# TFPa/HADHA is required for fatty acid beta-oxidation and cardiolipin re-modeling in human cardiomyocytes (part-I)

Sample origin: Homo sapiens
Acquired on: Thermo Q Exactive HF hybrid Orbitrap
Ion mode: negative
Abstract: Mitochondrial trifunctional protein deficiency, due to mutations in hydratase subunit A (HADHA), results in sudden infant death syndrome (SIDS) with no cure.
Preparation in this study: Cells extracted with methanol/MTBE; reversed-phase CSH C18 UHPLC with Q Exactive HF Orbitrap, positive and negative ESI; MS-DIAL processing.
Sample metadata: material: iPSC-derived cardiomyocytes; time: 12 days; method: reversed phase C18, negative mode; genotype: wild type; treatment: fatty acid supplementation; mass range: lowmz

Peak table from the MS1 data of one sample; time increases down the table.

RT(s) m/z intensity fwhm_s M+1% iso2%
378 863.556 1.8e5 4 23 -
378 113.060 1.2e5 2 - -
378 653.493 1.2e5 3 - -
378 663.521 9.6e5 4 42 14
379 860.580 6.5e5 6 53 -
379 846.564 4.3e5 6 45 10
379 369.159 1.7e5 3 - -
379 816.614 1.6e5 6 - -
379 797.591 1.3e5 4 - -
379 134.894 1.1e6 3 - -
379 492.362 9.5e5 55 - -
379 830.629 3.6e5 5 47 -
379 136.891 3.2e5 3 - -
379 878.503 2.6e5 4 66 -
379 194.644 2.2e5 4 - -
379 256.083 1.5e5 2 - -
379 194.650 1.2e5 4 - -
379 841.576 1.2e5 6 - -
379 136.050 1.2e5 13 - -
380 302.089 3.2e5 30 - -
380 144.056 3.0e5 44 - -
380 688.589 3.0e5 3 27 -
380 702.605 2.0e5 3 25 -
381 212.130 7.8e5 7 12 -
382 792.614 5.3e5 5 51 11
382 664.565 2.1e5 5 - -
382 703.569 1.5e5 1 - -
382 884.639 1.4e5 3 - -
382 898.656 2.8e5 4 63 -
382 116.024 2.4e5 140 - -
383 146.035 1.3e5 7 - -
383 622.536 1.3e5 4 - -
383 1192.795 2.4e5 4 54 -
383 114.935 2.2e5 12 - -
384 212.019 8.0e5 12 - -
384 152.389 7.9e5 5 - -
384 155.893 6.7e5 5 - -
384 212.090 4.2e5 197 - -
384 152.393 4.2e5 5 - -
384 155.897 3.4e5 5 - -
384 152.640 3.4e5 5 - -
384 649.570 2.9e5 5 - -
384 681.488 2.9e5 4 - -
384 212.056 2.8e5 31 - -
384 156.144 2.6e5 5 - -
384 655.563 2.5e5 4 - -
384 609.283 2.4e5 4 174 -
384 647.585 2.3e5 3 - -
384 152.644 1.9e5 5 - -
384 156.148 1.7e5 5 - -
384 609.821 1.5e5 3 - -
384 215.899 1.4e5 14 - -
384 623.846 1.2e5 3 - -
384 202.987 1.9e5 2 - -
384 838.559 1.4e5 5 - -
385 529.463 1.1e6 4 35 -
385 721.542 4.7e5 6 45 -
385 648.568 4.5e5 5 - -
385 832.645 2.7e5 4 67 -
385 158.938 2.1e5 9 - -
385 122.035 2.0e5 32 - -
385 760.505 1.7e5 3 33 -
385 678.540 1.6e5 4 - -
385 208.352 1.5e5 10 - -
385 156.637 1.2e5 5 - -
385 784.549 3.6e5 4 44 -
385 818.630 2.0e5 3 - -
385 770.533 1.8e5 4 51 -
385 682.492 1.7e5 3 - -
385 609.846 1.5e5 5 - -
385 379.269 1.4e5 4 - -
386 146.965 3.6e5 6 - -
386 269.249 1.9e5 18 - -
387 212.133 7.6e5 5 13 -
387 862.596 1.3e5 5 - -
387 106.040 5.0e5 34 - -
387 689.537 2.4e5 4 32 -
387 157.051 1.9e5 40 - -
387 368.247 1.7e5 7 - -
388 796.549 3.4e5 5 41 15
388 369.241 3.0e5 7 - -
388 786.521 2.7e5 3 58 -
388 160.973 2.3e5 9 - -
388 493.359 2.0e5 13 - -
388 136.891 1.7e5 5 - -
388 813.541 1.5e5 4 48 -
388 473.283 1.4e5 6 - -
388 403.306 1.3e5 3 - -
388 243.953 1.2e5 3 - -
388 810.565 6.0e5 5 51 -
388 114.935 2.2e5 8 - -
388 102.931 2.2e5 8 - -
388 121.040 1.8e5 59 - -
388 359.154 1.7e5 17 - -
388 182.140 1.3e5 5 - -
389 469.426 2.5e5 4 42 -
389 211.226 1.6e5 4 - -
389 766.577 1.5e5 4 - -
389 829.488 1.2e5 3 - -
390 134.894 6.7e5 5 - -
